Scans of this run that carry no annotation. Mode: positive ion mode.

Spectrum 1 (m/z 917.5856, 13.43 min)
{"mz": [551.266,552.272,553.277,554.275,565.245,579.260,606.250,607.253,608.257,609.269,623.255,639.281,640.283,641.288,830.568,831.570,885.548,917.579], "intensity": [100,62,19,6,3,5,3,7,6,6,3,22,11,6,10,7,3,66]}

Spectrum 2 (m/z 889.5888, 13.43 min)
{"mz": [493.253,507.271,508.285,509.282,536.312,537.313,549.253,559.231,591.258,592.269,609.264,610.275,612.277,613.300,886.571,887.571,887.642,889.582], "intensity": [20,24,52,17,37,14,18,29,48,22,25,21,13,21,25,58,20,100]}

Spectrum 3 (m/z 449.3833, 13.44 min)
{"mz": [95.085,123.117,137.135,163.057,163.146,191.086,199.119,205.103,219.218,406.201,447.363,449.379], "intensity": [6,7,5,9,5,6,7,9,6,5,90,100]}

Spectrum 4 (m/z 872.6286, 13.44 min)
{"mz": [259.094,287.090,305.100,306.107,323.114,362.163,432.229,433.230,552.270,553.268,596.259,597.267,815.564,817.565,857.553,858.563,870.600,872.622], "intensity": [23,14,20,18,50,22,72,28,20,18,14,26,22,14,21,16,16,100]}

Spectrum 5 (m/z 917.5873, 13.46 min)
{"mz": [547.236,551.265,552.271,553.273,554.278,579.256,606.239,607.257,608.259,609.269,639.280,640.283,641.286,830.568,831.568,917.578], "intensity": [3,100,58,16,4,5,4,8,6,3,18,7,4,6,4,53]}

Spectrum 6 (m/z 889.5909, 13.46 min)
{"mz": [437.379,493.258,507.274,508.282,509.283,536.316,537.322,549.246,559.231,581.306,591.257,592.259,609.272,610.272,613.309,886.556,887.565,887.658], "intensity": [29,69,33,100,48,38,25,33,19,34,36,19,40,36,24,36,73,45]}

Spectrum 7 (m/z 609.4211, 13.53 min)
{"mz": [122.097,136.112,146.119,150.126,174.133,276.165,285.017,330.252,369.211,441.228,567.464,589.447,591.430,606.495,606.595,607.483,607.594,609.416], "intensity": [11,4,34,5,3,4,5,3,7,4,5,4,3,4,11,5,7,100]}

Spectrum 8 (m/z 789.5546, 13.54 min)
{"mz": [207.104,213.171,217.083,251.090,252.098,279.085,377.291,432.240,619.415,674.458,677.416,678.425,730.531,785.542,785.607,786.587,787.603,789.550], "intensity": [9,6,11,9,6,15,6,5,5,9,13,7,15,9,7,19,20,100]}

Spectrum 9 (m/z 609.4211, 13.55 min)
{"mz": [122.094,128.107,129.108,136.111,146.115,147.090,147.122,397.323,565.430,571.469,592.555,606.406,606.588,607.360,607.512,607.596,607.694,609.414], "intensity": [11,5,6,8,50,5,8,5,7,6,6,6,19,5,11,7,5,100]}

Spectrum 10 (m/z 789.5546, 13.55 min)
{"mz": [191.081,205.090,233.084,235.090,261.075,279.085,297.100,391.277,562.328,565.299,617.405,621.335,674.452,677.420,729.528,786.577,787.584,789.546], "intensity": [7,7,7,9,6,18,8,7,7,7,10,8,7,17,13,25,16,100]}

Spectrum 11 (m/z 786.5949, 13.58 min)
{"mz": [122.095,146.115,207.100,233.085,235.095,261.079,279.085,297.094,353.160,505.271,617.404,618.401,674.453,675.462,677.419,729.525,730.529,784.549], "intensity": [18,22,33,17,24,18,100,52,18,18,31,16,22,17,69,80,27,28]}

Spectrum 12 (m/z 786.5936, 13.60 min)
{"mz": [146.118,189.091,207.099,233.076,235.098,261.077,262.077,279.085,297.096,565.294,617.401,618.408,674.463,677.433,729.524,730.523,784.569,786.584], "intensity": [20,18,14,14,18,14,18,100,41,13,41,15,15,33,47,26,18,73]}

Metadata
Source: Cyanobacteria
Instrument: maXis
Preparation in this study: Crude extracts of field-collected cyanobacteria analysed by LC-MS/MS on a Bruker maXis instrument.
Sample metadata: method: maXis LC-MS/MS; material: field-collected marine cyanobacteria crude extract
Study: Marine Cyanobacteria of Panamanian and Red Sea Origin
Accession: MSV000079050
